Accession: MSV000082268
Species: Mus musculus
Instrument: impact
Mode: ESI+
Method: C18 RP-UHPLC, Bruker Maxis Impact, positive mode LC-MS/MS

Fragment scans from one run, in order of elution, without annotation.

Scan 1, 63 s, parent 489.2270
**s (above 40% of base peak)** 199.070; 212.090; 216.096; 226.079; 244.091; 359.117
**m (10-40%)** 102.054; 157.059; 227.064; 246.143

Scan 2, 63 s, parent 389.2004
**s (above 40% of base peak)** 84.044; 129.064; 197.127; 243.132
**m (10-40%)** 102.053; 132.100; 147.074; 212.100; 240.096; 242.148

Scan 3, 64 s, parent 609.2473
**s (above 40% of base peak)** 136.074; 260.122
**m (10-40%)** 185.090; 261.125
**w (below 10%)** 70.065; 137.078; 157.096; 159.075; 187.070; 423.185

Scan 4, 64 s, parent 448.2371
**s (above 40% of base peak)** 119.080; 230.111
**m (10-40%)** 74.059; 110.070; 132.100; 140.069; 178.047; 195.074; 202.117; 219.132

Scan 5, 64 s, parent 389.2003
**s (above 40% of base peak)** 84.043; 102.053; 129.063; 197.128; 243.131
**m (10-40%)** 147.075; 167.080; 195.076; 212.102; 242.147

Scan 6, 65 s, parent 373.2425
**s (above 40% of base peak)** 86.095; 130.048; 147.075
**m (10-40%)** 199.179; 260.159
**w (below 10%)** 84.043; 87.098; 101.069; 148.078; 243.131

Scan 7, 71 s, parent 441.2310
**s (above 40% of base peak)** 169.132; 197.127; 227.101
**m (10-40%)** 116.069; 326.168
**w (below 10%)** 70.064; 170.135; 201.122; 228.107; 229.116

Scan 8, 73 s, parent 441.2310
**s (above 40% of base peak)** 169.131; 197.127; 227.100
**m (10-40%)** 70.064; 116.069; 170.135; 326.168
**w (below 10%)** 201.122; 228.103; 229.115

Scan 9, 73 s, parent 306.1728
**s (above 40% of base peak)** 129.101
**m (10-40%)** 84.080; 86.095; 240.132
**w (below 10%)** 84.043; 102.053; 153.101; 168.101; 186.123; 195.111

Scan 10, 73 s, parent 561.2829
**s (above 40% of base peak)** 214.117; 244.091; 343.159
**m (10-40%)** 197.091; 215.135; 216.096; 326.133; 344.162; 357.172; 456.242

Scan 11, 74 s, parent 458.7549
**s (above 40% of base peak)** 129.100
**m (10-40%)** 84.079; 132.100; 186.122; 240.132; 243.133; 315.161
**w (below 10%)** 102.053; 130.104; 214.120

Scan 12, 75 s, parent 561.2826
**s (above 40% of base peak)** 214.116; 244.091; 343.157
**m (10-40%)** 186.122; 197.090; 215.133; 216.096; 326.133; 344.162; 357.175

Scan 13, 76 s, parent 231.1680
**s (above 40% of base peak)** 72.080
**m (10-40%)** 86.095; 132.099

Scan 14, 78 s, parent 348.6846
**s (above 40% of base peak)** 136.074; 241.128
**m (10-40%)** 110.070; 119.047; 123.042; 165.052; 182.079; 223.117; 242.128; 258.156

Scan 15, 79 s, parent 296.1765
**s (above 40% of base peak)** 136.073
**m (10-40%)** 70.063; 91.053; 119.048; 130.083; 147.111
**w (below 10%)** 110.070; 129.103; 137.076; 244.161

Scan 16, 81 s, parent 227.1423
**s (above 40% of base peak)** 110.070; 156.075
**m (10-40%)** 86.095; 211.117
**w (below 10%)** 69.069; 93.044; 95.059; 111.075; 152.069; 157.076

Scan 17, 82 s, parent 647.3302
**s (above 40% of base peak)** 200.101; 230.111
**m (10-40%)** 119.080; 183.074; 283.138; 301.149; 317.142; 329.178; 448.235; 647.330

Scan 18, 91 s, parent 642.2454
**s (above 40% of base peak)** 156.074; 235.115; 253.127; 642.243
**m (10-40%)** 110.071; 254.130
**w (below 10%)** 166.060; 207.119; 245.113; 247.109

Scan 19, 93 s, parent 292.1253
**s (above 40% of base peak)** 146.058; 188.069
**m (10-40%)** 132.079; 144.079; 159.089
**w (below 10%)** 130.062; 147.062; 170.056; 189.071; 205.093

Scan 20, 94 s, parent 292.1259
**s (above 40% of base peak)** 146.058; 188.068
**m (10-40%)** 132.079; 144.078; 159.088; 170.057
**w (below 10%)** 118.061; 130.063; 189.071; 205.092

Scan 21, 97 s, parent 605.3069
**s (above 40% of base peak)** 143.116; 171.110
**m (10-40%)** 189.085; 201.121; 219.132; 270.142; 300.117; 300.151; 387.183; 470.219

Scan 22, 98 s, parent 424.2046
**s (above 40% of base peak)** 136.073
**m (10-40%)** 86.096; 137.076; 148.058; 217.117; 314.166
**w (below 10%)** 183.147; 249.154; 250.158; 261.136

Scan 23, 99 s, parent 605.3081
**s (above 40% of base peak)** 143.116; 171.110
**m (10-40%)** 189.084; 199.069; 201.121; 219.131; 270.143; 300.117; 300.152; 470.219

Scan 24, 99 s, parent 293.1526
**s (above 40% of base peak)** 129.100; 136.074
**m (10-40%)** 84.079; 91.052; 119.046; 120.079; 137.077; 147.042; 239.148
**w (below 10%)** 240.134

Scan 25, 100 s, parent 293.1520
**s (above 40% of base peak)** 129.100; 136.073
**m (10-40%)** 84.079; 91.052; 119.047; 120.078; 147.041
**w (below 10%)** 137.076; 239.146; 240.131

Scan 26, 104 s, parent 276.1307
**s (above 40% of base peak)** 146.057; 188.068
**m (10-40%)** 144.078; 159.089
**w (below 10%)** 118.063; 130.062; 132.078; 147.060; 170.058; 189.071

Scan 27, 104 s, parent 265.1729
**s (above 40% of base peak)** 84.043; 86.095; 120.078; 175.116
**m (10-40%)** 83.059; 116.069; 130.094; 156.111; 158.090; 196.142

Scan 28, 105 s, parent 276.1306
**s (above 40% of base peak)** 146.057; 188.068
**m (10-40%)** 144.078; 159.089
**w (below 10%)** 118.063; 130.063; 132.078; 147.061; 170.057; 189.071

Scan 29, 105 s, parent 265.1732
**s (above 40% of base peak)** 84.043; 86.095; 175.116
**m (10-40%)** 83.059; 116.068; 130.094; 156.111; 158.091; 196.142; 197.126

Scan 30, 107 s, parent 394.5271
**s (above 40% of base peak)** 110.069; 223.153
**m (10-40%)** 84.043; 129.100; 130.048; 148.058; 178.131; 251.147; 361.193; 376.189

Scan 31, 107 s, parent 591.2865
**s (above 40% of base peak)** 110.069; 223.153; 251.148; 332.142; 591.285
**m (10-40%)** 157.095; 185.088; 235.089; 411.722; 424.712

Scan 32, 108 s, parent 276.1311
**s (above 40% of base peak)** 146.057; 188.068
**m (10-40%)** 118.063; 132.079; 144.078; 159.089; 170.058
**w (below 10%)** 84.079; 129.100; 189.072

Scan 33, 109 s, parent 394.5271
**s (above 40% of base peak)** 110.070; 223.152
**m (10-40%)** 84.043; 129.100; 130.047; 148.056; 178.132; 240.131; 251.148; 361.193

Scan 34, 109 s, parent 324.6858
**s (above 40% of base peak)** 136.073; 147.110; 202.084; 226.115; 247.104
**m (10-40%)** 84.078; 115.085; 130.084; 246.120; 264.132

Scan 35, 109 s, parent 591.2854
**s (above 40% of base peak)** 110.069; 223.152; 251.148; 332.141; 591.287
**m (10-40%)** 185.088; 235.090; 361.195; 376.186; 424.709

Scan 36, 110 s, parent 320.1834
**s (above 40% of base peak)** 136.074
**m (10-40%)** 70.063; 84.079; 115.086; 129.100; 155.116; 175.118; 181.132; 226.115; 299.203

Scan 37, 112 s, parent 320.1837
**s (above 40% of base peak)** 136.073
**m (10-40%)** 70.063; 84.080; 116.068; 119.047; 129.100; 175.115; 181.131; 281.195; 299.205

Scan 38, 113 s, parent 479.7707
**s (above 40% of base peak)** 129.100; 383.200; 400.225
**m (10-40%)** 84.079; 175.116; 200.136; 226.115; 233.125; 286.147; 299.203

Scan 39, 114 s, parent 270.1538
**s (above 40% of base peak)** 120.078; 129.100
**m (10-40%)** 84.079; 103.053; 130.083; 147.111
**w (below 10%)** 121.081; 209.090; 218.148; 226.118

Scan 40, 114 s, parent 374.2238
**s (above 40% of base peak)** 86.095; 199.178
**m (10-40%)** 87.099; 148.058; 261.141
**w (below 10%)** 130.048; 136.073; 200.180; 227.174

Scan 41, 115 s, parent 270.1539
**s (above 40% of base peak)** 120.079; 129.100
**m (10-40%)** 84.079; 103.052; 121.082; 130.084; 147.109
**w (below 10%)** 157.059; 209.089; 226.117

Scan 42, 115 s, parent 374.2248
**s (above 40% of base peak)** 86.095; 199.178
**m (10-40%)** 87.097; 148.059; 261.139
**w (below 10%)** 102.053; 130.049; 136.074; 227.171; 262.147

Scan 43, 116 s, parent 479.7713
**s (above 40% of base peak)** 84.079; 129.100; 226.115; 383.200; 400.226
**m (10-40%)** 155.115; 175.117; 183.110; 200.135; 233.125

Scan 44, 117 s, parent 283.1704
**s (above 40% of base peak)** 129.100
**m (10-40%)** 72.079; 84.080; 216.130
**w (below 10%)** 104.052; 110.092; 130.085; 130.102; 147.109; 155.114

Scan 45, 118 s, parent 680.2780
**s (above 40% of base peak)** 136.073; 331.157
**m (10-40%)** 157.095; 185.088; 234.106; 332.162
**w (below 10%)** 224.102; 242.109; 313.148; 494.222

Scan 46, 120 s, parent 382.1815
**s (above 40% of base peak)** 129.099
**m (10-40%)** 84.042; 84.079; 150.055; 181.058; 199.070; 201.120; 205.094; 260.102; 371.169

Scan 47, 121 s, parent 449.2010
**s (above 40% of base peak)** 104.051; 116.069; 130.085; 175.105; 185.090
**m (10-40%)** 141.063; 157.093; 203.100; 247.108; 316.128

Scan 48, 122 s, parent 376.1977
**s (above 40% of base peak)** 86.094; 120.077; 129.100
**m (10-40%)** 84.079; 136.075; 165.098; 195.108; 216.094; 240.128; 258.156

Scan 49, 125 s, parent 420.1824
**s (above 40% of base peak)** 188.068
**m (10-40%)** 126.052; 130.062; 159.088; 170.090; 171.074; 198.085; 205.093; 292.125; 402.173

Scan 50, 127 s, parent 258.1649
**s (above 40% of base peak)** 175.116
**m (10-40%)** 86.094; 110.021; 113.105; 116.068; 130.095; 141.100; 158.090
**w (below 10%)** 155.115; 156.110

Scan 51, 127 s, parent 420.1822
**s (above 40% of base peak)** 159.089; 188.068
**m (10-40%)** 126.052; 146.057; 170.089; 171.073; 198.084; 205.093; 292.124; 402.170

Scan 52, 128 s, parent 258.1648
**s (above 40% of base peak)** 175.116
**m (10-40%)** 86.095; 110.021; 113.105; 116.068; 130.095; 141.100; 156.111; 158.089
**w (below 10%)** 70.064

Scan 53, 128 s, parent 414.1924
**s (above 40% of base peak)** 129.099; 156.074
**m (10-40%)** 110.069; 129.063; 147.110; 171.074; 187.104; 189.085; 244.162; 315.199

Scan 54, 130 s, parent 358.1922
**s (above 40% of base peak)** 70.064; 199.104; 243.130
**m (10-40%)** 132.099; 197.125; 227.099
**w (below 10%)** 86.095; 102.053; 200.107; 358.191

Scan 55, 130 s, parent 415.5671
**s (above 40% of base peak)** 129.099
**m (10-40%)** 84.079; 110.068; 147.110; 156.074; 216.130; 244.161
**w (below 10%)** 130.103; 229.151; 315.196

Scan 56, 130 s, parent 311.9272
**s (above 40% of base peak)** 129.099
**m (10-40%)** 70.064; 84.079; 130.084; 147.110; 216.131; 244.161
**w (below 10%)** 72.079; 110.071; 130.102

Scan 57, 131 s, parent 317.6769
**s (above 40% of base peak)** 129.099; 136.073
**m (10-40%)** 84.080; 91.051; 119.046; 130.048; 147.073; 210.157; 227.098; 244.125

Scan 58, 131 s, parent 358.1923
**s (above 40% of base peak)** 70.064; 199.104; 243.130
**m (10-40%)** 132.099; 197.125; 227.099
**w (below 10%)** 86.095; 102.052; 200.108; 358.193

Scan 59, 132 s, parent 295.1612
**s (above 40% of base peak)** 136.073
**m (10-40%)** 91.053; 119.047
**w (below 10%)** 137.076

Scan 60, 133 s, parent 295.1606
**s (above 40% of base peak)** 136.073
**m (10-40%)** 91.052; 119.047
**w (below 10%)** 137.076

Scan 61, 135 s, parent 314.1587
**s (above 40% of base peak)** 120.078
**m (10-40%)** 103.053; 227.110
**w (below 10%)** 70.063; 84.079; 112.085; 115.085; 121.080; 129.100; 166.082

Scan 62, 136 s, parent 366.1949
**s (above 40% of base peak)** 129.099; 240.130
**m (10-40%)** 84.043; 84.079; 86.095; 102.052; 132.099; 222.121; 321.186; 339.197

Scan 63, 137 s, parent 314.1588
**s (above 40% of base peak)** 120.078
**m (10-40%)** 103.053; 121.082; 227.109
**w (below 10%)** 95.058; 112.084; 115.085; 136.070; 166.082; 169.103

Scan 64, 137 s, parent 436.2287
**s (above 40% of base peak)** 239.145
**m (10-40%)** 86.094; 173.125; 185.098; 198.120; 226.115; 240.147; 254.156; 256.171; 341.142

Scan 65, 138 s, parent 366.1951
**s (above 40% of base peak)** 129.099
**m (10-40%)** 84.043; 84.079; 86.095; 102.053; 210.157; 222.120; 240.130; 321.187; 339.195

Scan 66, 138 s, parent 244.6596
**s (above 40% of base peak)** 209.099; 227.110
**m (10-40%)** 70.063; 86.095; 112.085; 115.084; 138.062; 150.052; 185.092; 228.111

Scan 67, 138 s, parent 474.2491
**s (above 40% of base peak)** 169.094; 197.089; 214.115; 216.095; 243.129; 244.088
**m (10-40%)** 132.100; 186.121; 197.124; 226.077

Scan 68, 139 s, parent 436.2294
**s (above 40% of base peak)** 129.100
**m (10-40%)** 84.079; 86.094; 120.078; 184.104; 199.067; 209.088; 226.116; 239.147; 240.133

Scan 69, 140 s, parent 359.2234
**s (above 40% of base peak)** 138.089; 182.125; 183.109
**m (10-40%)** 72.080; 84.043; 86.095; 101.069; 132.099; 155.116; 200.136

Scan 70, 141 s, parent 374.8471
**s (above 40% of base peak)** 70.064; 84.079; 129.099; 189.083; 240.130; 321.151; 373.167
**m (10-40%)** 136.073; 217.078; 356.143

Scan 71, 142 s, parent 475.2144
**s (above 40% of base peak)** 199.104; 227.099
**m (10-40%)** 150.055; 200.108; 201.119; 228.101; 249.122; 326.166
**w (below 10%)** 70.064; 475.215

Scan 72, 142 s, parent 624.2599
**s (above 40% of base peak)** 136.073; 274.135
**m (10-40%)** 157.094; 177.084; 185.089; 275.138; 622.019
**w (below 10%)** 159.073; 187.068; 437.196

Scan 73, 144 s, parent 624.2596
**s (above 40% of base peak)** 136.072; 274.135; 622.018
**m (10-40%)** 177.083; 185.088
**w (below 10%)** 157.094; 159.073; 187.068; 275.138; 539.996

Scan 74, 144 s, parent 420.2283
**s (above 40% of base peak)** 129.099; 136.073
**m (10-40%)** 84.042; 84.079; 130.047; 141.099; 147.073; 169.094; 200.136; 240.130

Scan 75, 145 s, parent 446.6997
**s (above 40% of base peak)** 129.099
**m (10-40%)** 84.042; 84.078; 86.095; 102.052; 104.050; 130.047; 148.057; 181.056; 205.093

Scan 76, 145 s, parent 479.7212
**s (above 40% of base peak)** 116.068; 129.099; 136.073; 148.057; 161.089; 233.124; 261.119
**m (10-40%)** 143.078; 237.118; 332.155

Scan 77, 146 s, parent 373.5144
**s (above 40% of base peak)** 86.095; 110.069; 129.100; 136.072; 173.125; 231.119
**m (10-40%)** 84.078; 128.104; 130.046; 273.130

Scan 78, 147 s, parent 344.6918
**s (above 40% of base peak)** 86.094; 129.099; 157.130
**m (10-40%)** 84.079; 130.100; 185.123; 240.131; 245.107; 262.135
**w (below 10%)** 139.084

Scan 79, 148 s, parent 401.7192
**s (above 40% of base peak)** 84.079; 129.099; 130.047; 136.072; 147.073; 181.130; 244.124; 299.201
**m (10-40%)** 70.064; 233.124

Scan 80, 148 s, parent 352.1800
**s (above 40% of base peak)** 86.094; 136.072; 165.051; 182.077
**m (10-40%)** 143.114; 193.093; 239.098
**w (below 10%)** 123.040; 137.076; 171.109

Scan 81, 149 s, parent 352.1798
**s (above 40% of base peak)** 86.094; 136.072; 165.051; 182.077
**m (10-40%)** 123.041; 193.093; 239.098
**w (below 10%)** 137.076; 143.114; 147.040

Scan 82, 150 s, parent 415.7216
**s (above 40% of base peak)** 143.114; 233.123; 400.222
**m (10-40%)** 70.064; 136.072; 175.115; 226.114; 286.146; 383.197; 401.226

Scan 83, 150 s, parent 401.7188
**s (above 40% of base peak)** 129.099; 136.072; 147.073; 244.124
**m (10-40%)** 70.063; 84.079; 130.046; 181.130; 227.097; 299.201

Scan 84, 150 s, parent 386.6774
**s (above 40% of base peak)** 136.072; 227.109; 244.135
**m (10-40%)** 165.051; 209.098; 228.112; 379.202
**w (below 10%)** 157.094; 182.077; 185.091

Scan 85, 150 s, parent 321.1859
**s (above 40% of base peak)** 110.068
**m (10-40%)** 70.063; 84.078; 111.071; 120.078; 166.058; 178.127; 234.119; 251.145; 263.133

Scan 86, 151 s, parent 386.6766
**s (above 40% of base peak)** 136.072; 227.109; 244.135
**m (10-40%)** 165.050; 185.091; 209.098; 228.111; 379.200
**w (below 10%)** 119.046; 123.041

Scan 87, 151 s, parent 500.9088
**s (above 40% of base peak)** 110.068; 223.150; 251.144; 488.232
**m (10-40%)** 129.099; 178.129; 321.150; 361.192; 376.182; 391.184

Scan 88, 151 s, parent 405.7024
**s (above 40% of base peak)** 136.072
**m (10-40%)** 119.046; 129.099; 147.040; 147.072; 244.123
**w (below 10%)** 91.051; 137.075; 239.144; 240.128

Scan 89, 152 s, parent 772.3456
**s (above 40% of base peak)** 772.345
**m (10-40%)** 227.108; 366.158
**w (below 10%)** 185.089; 244.135; 379.199; 407.195; 529.218; 609.285; 610.291

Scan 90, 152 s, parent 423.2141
**s (above 40% of base peak)** 86.094; 131.114; 136.072; 182.076; 208.092; 247.102; 292.122; 293.108
**m (10-40%)** 165.050; 225.118

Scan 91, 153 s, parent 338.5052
**s (above 40% of base peak)** 110.068; 244.159
**m (10-40%)** 70.063; 84.078; 120.077; 129.098; 130.082; 147.109; 217.128; 266.155

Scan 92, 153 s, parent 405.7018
**s (above 40% of base peak)** 136.072
**m (10-40%)** 119.046; 120.077; 129.098; 137.074; 147.040; 147.072; 239.143; 244.123
**w (below 10%)** 91.051

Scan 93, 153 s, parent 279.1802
**s (above 40% of base peak)** 129.098
**m (10-40%)** 84.078; 116.067; 210.155
**w (below 10%)** 70.064; 74.058; 86.094; 130.101; 230.145; 256.159

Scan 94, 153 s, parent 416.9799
**s (above 40% of base peak)** 110.068; 129.098; 231.118
**m (10-40%)** 70.063; 84.041; 112.083; 186.085; 246.159; 251.149; 382.247

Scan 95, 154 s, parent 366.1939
**s (above 40% of base peak)** 86.094; 136.072; 165.050; 182.077
**m (10-40%)** 157.129; 253.112
**w (below 10%)** 123.040; 147.040; 183.080; 185.123

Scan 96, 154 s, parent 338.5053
**s (above 40% of base peak)** 110.068
**m (10-40%)** 70.063; 84.078; 120.077; 129.098; 130.082; 147.109; 217.127; 244.160; 266.154

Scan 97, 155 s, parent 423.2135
**s (above 40% of base peak)** 86.094; 120.077; 129.098; 136.071; 292.122
**m (10-40%)** 84.041; 84.078; 131.113; 182.077; 227.099

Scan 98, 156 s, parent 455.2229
**s (above 40% of base peak)** 86.094; 129.098; 240.128; 321.148
**m (10-40%)** 84.078; 189.082; 217.076; 239.145; 373.164; 391.185

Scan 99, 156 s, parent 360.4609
**s (above 40% of base peak)** 84.079; 110.068; 120.077; 129.098
**m (10-40%)** 84.041; 86.094; 136.073; 231.119; 244.160; 268.134

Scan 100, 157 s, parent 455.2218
**s (above 40% of base peak)** 86.094; 129.098
**m (10-40%)** 84.077; 110.068; 136.071; 182.123; 215.134; 240.128; 321.147; 391.183
